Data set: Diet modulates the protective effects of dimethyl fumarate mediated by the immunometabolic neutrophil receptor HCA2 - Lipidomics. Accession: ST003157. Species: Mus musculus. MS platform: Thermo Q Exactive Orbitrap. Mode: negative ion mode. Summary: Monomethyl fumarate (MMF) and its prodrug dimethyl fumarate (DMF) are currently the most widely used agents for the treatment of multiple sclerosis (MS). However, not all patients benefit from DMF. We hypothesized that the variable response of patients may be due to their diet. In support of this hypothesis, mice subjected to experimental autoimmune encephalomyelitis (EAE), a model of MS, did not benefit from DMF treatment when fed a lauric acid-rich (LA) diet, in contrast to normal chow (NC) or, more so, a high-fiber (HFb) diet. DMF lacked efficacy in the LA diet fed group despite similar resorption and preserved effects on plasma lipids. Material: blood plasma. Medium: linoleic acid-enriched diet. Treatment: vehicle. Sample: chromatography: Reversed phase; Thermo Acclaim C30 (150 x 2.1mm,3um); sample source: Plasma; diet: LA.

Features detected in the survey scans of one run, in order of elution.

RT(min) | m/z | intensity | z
14.11 | 964.571 | 6.2e4 | -
14.11 | 1118.519 | 6.1e4 | -
14.11 | 1004.624 | 5.8e4 | -
14.11 | 1032.557 | 5.5e4 | -
14.11 | 986.652 | 5.2e4 | -
14.11 | 808.626 | 3.9e4 | -
14.16 | 868.648 | 5.1e5 | -
14.16 | 820.552 | 3.0e5 | 1
14.16 | 852.635 | 2.4e5 | 1
14.16 | 1265.815 | 2.2e5 | 1
14.16 | 888.539 | 1.6e5 | 1
14.16 | 956.527 | 1.4e5 | 1
14.16 | 766.579 | 1.3e5 | 1
14.16 | 998.643 | 1.1e5 | 1
14.16 | 1024.516 | 9.1e4 | -
14.16 | 906.694 | 8.4e4 | -
14.16 | 864.616 | 8.2e4 | 1
14.16 | 936.635 | 8.0e4 | 1
14.16 | 1092.503 | 7.8e4 | -
14.16 | 1333.802 | 4.4e4 | -
14.16 | 1072.611 | 4.0e4 | -
14.21 | 842.632 | 5.7e5 | 1
14.21 | 930.655 | 3.0e5 | 1
14.21 | 757.625 | 2.0e5 | 1
14.21 | 910.619 | 7.4e4 | -
14.21 | 662.613 | 6.1e4 | -
14.21 | 802.644 | 6.0e4 | -
14.21 | 978.602 | 5.1e4 | -
14.21 | 708.619 | 5.0e4 | -
14.21 | 1066.630 | 3.9e4 | -
14.25 | 666.512 | 5.4e5 | -
14.25 | 952.631 | 5.2e5 | 1
14.25 | 786.605 | 4.3e5 | 1
14.25 | 1050.590 | 4.1e5 | 1
14.25 | 1020.619 | 3.2e5 | 1
14.25 | 1118.578 | 2.9e5 | 1
14.25 | 1186.566 | 2.4e5 | 1
14.25 | 824.621 | 2.0e5 | 1
14.25 | 812.585 | 1.6e5 | 1
14.25 | 1156.595 | 1.6e5 | 1
14.25 | 1224.581 | 1.4e5 | 1
14.25 | 1322.540 | 1.2e5 | 1
14.25 | 734.501 | 1.2e5 | -
14.25 | 1178.783 | 1.2e5 | -
14.25 | 1458.516 | 7.1e4 | 1
14.25 | 1360.559 | 6.4e4 | 1
14.25 | 802.489 | 5.3e4 | -
14.25 | 972.573 | 5.0e4 | -
14.25 | 1040.560 | 5.0e4 | 1
14.25 | 1108.547 | 4.7e4 | 1
14.25 | 1336.554 | 4.5e4 | -
14.25 | 1428.546 | 4.0e4 | 1
14.25 | 1078.578 | 3.9e4 | -
14.30 | 914.615 | 8.3e5 | 1
14.30 | 982.603 | 5.3e5 | 1
14.30 | 910.658 | 4.9e5 | -
14.30 | 870.567 | 4.3e5 | 1
14.30 | 938.555 | 2.5e5 | 1
14.30 | 1088.606 | 2.2e5 | 1
14.30 | 869.682 | 2.1e5 | 1
14.30 | 1006.543 | 1.9e5 | 1
14.30 | 1254.552 | 1.7e5 | 1
14.30 | 1074.530 | 1.6e5 | 1
14.30 | 960.636 | 1.6e5 | 1
14.30 | 1390.528 | 9.9e4 | 1
14.30 | 1193.794 | 8.9e4 | 1
14.30 | 1142.517 | 8.8e4 | 1
14.30 | 1292.570 | 8.5e4 | 1
14.30 | 978.650 | 8.0e4 | -
14.30 | 976.636 | 7.7e4 | 1
14.30 | 974.576 | 7.2e4 | -
14.30 | 1210.504 | 6.4e4 | 1
14.30 | 1042.565 | 6.1e4 | 1
14.30 | 1278.489 | 5.4e4 | -
14.30 | 1526.502 | 5.0e4 | 1
14.30 | 937.674 | 4.6e4 | -
14.30 | 1135.565 | 4.1e4 | -
14.30 | 1176.533 | 4.1e4 | -
14.34 | 892.648 | 8.2e5 | 1
14.34 | 838.601 | 5.7e5 | 1
14.34 | 908.645 | 3.3e5 | 1
14.34 | 906.588 | 1.1e5 | 1
14.34 | 1028.626 | 8.3e4 | 1
14.34 | 748.533 | 7.0e4 | -
14.34 | 966.701 | 6.6e4 | -
14.34 | 1096.613 | 6.2e4 | 1
14.34 | 922.659 | 5.4e4 | -
14.34 | 1046.639 | 4.4e4 | -
14.38 | 794.655 | 6.8e5 | 1
14.38 | 830.633 | 1.8e5 | 1
14.38 | 1008.663 | 1.6e5 | 1
14.38 | 884.684 | 1.1e5 | 1
14.38 | 854.676 | 6.9e4 | -
14.38 | 1120.865 | 6.6e4 | -
14.38 | 1164.601 | 4.0e4 | -
14.42 | 940.675 | 5.2e5 | 1
14.42 | 889.678 | 2.6e5 | 1
14.42 | 1225.820 | 2.1e5 | 1
14.42 | 864.660 | 2.1e5 | 1
14.42 | 916.713 | 1.6e5 | 1
14.42 | 1179.817 | 1.4e5 | 1
14.42 | 876.628 | 5.8e4 | -
14.42 | 1293.807 | 5.4e4 | 1
14.47 | 866.631 | 3.0e5 | 1
14.47 | 716.527 | 1.8e5 | 1
14.47 | 724.876 | 1.8e5 | -
14.47 | 311.203 | 1.2e5 | -
14.47 | 738.892 | 9.9e4 | -
14.47 | 746.590 | 9.2e4 | 1
14.47 | 934.696 | 9.2e4 | 1
14.47 | 806.879 | 7.0e4 | -
14.47 | 632.927 | 6.9e4 | -
14.47 | 852.578 | 6.1e4 | -
14.47 | 735.504 | 5.5e4 | -
14.47 | 1199.796 | 5.4e4 | -
14.47 | 934.621 | 4.6e4 | -
14.47 | 700.915 | 4.5e4 | -
14.47 | 1444.493 | 4.3e4 | -
14.47 | 582.883 | 4.3e4 | -
14.47 | 565.128 | 4.1e4 | -
14.47 | 496.951 | 4.1e4 | -
14.47 | 1376.508 | 3.9e4 | -
14.51 | 792.616 | 6.3e5 | 1
14.51 | 588.900 | 3.7e5 | 1
14.51 | 848.583 | 3.1e5 | 1
14.51 | 520.912 | 2.9e5 | 1
14.51 | 656.888 | 2.5e5 | 1
14.51 | 916.571 | 1.6e5 | 1
14.51 | 602.916 | 1.6e5 | -
14.51 | 984.560 | 1.5e5 | 1
14.51 | 742.543 | 1.4e5 | -
14.51 | 702.547 | 1.3e5 | 1
14.51 | 452.924 | 1.2e5 | -
14.51 | 378.154 | 1.2e5 | -
14.51 | 792.864 | 1.2e5 | -
14.51 | 670.904 | 1.1e5 | -
14.51 | 534.928 | 1.1e5 | -
14.51 | 1052.546 | 9.5e4 | -
14.51 | 316.949 | 9.3e4 | -
14.51 | 1120.533 | 7.8e4 | -
14.51 | 960.710 | 7.8e4 | -
14.51 | 1188.519 | 7.7e4 | -
14.51 | 732.595 | 7.6e4 | 1
14.51 | 578.871 | 6.8e4 | -
14.51 | 384.936 | 6.6e4 | -
14.51 | 807.618 | 6.2e4 | -
14.51 | 459.328 | 5.8e4 | -
14.51 | 466.940 | 5.3e4 | -
14.51 | 716.599 | 5.3e4 | -
14.51 | 564.939 | 4.9e4 | -
14.51 | 742.579 | 4.7e4 | -
14.51 | 960.445 | 4.5e4 | -
14.51 | 616.931 | 4.1e4 | -
14.51 | 1445.521 | 4.0e4 | -
14.57 | 768.639 | 6.6e5 | 1
14.57 | 783.641 | 5.2e5 | 1
14.57 | 822.567 | 3.9e5 | 1
14.57 | 680.623 | 2.9e5 | 1
14.57 | 1183.602 | 2.1e5 | 1
14.57 | 726.629 | 1.7e5 | 1
14.57 | 796.590 | 1.7e5 | -
14.57 | 958.541 | 1.6e5 | 1
14.57 | 1256.659 | 1.6e5 | -
14.57 | 890.554 | 1.6e5 | 1
14.57 | 882.631 | 1.5e5 | 1
14.57 | 873.645 | 1.4e5 | 1
14.57 | 325.185 | 1.2e5 | -
14.57 | 1026.530 | 1.1e5 | -
14.57 | 1094.519 | 9.0e4 | -
14.57 | 311.170 | 8.4e4 | -
14.57 | 1387.563 | 8.3e4 | 1
14.57 | 315.042 | 7.3e4 | -
14.57 | 339.201 | 7.3e4 | -
14.57 | 1230.493 | 6.2e4 | -
14.57 | 860.600 | 5.6e4 | -
14.57 | 897.644 | 4.8e4 | -
14.57 | 758.573 | 4.7e4 | -
14.57 | 928.587 | 4.2e4 | -
14.57 | 473.284 | 4.2e4 | -
14.57 | 1309.539 | 4.1e4 | 1
14.61 | 911.653 | 7.9e5 | 1
14.61 | 796.551 | 5.4e5 | 1
14.61 | 1052.698 | 4.4e5 | 1
14.61 | 979.639 | 4.3e5 | 1
14.61 | 914.659 | 4.0e5 | 1
14.61 | 836.642 | 3.8e5 | 1
14.61 | 1550.896 | 3.1e5 | 1
14.61 | 1047.627 | 2.9e5 | 1
14.61 | 1115.615 | 2.4e5 | 1
14.61 | 864.538 | 2.3e5 | -
14.61 | 1470.908 | 2.3e5 | 1
14.61 | 932.526 | 2.3e5 | -
14.61 | 1188.673 | 1.9e5 | 1
14.61 | 1120.686 | 1.7e5 | -
14.61 | 1508.924 | 1.7e5 | 1
14.61 | 1000.514 | 1.5e5 | -
14.61 | 1251.588 | 1.4e5 | 1
14.61 | 639.523 | 1.3e5 | -
14.61 | 862.600 | 1.3e5 | -
14.61 | 1006.694 | 1.3e5 | -
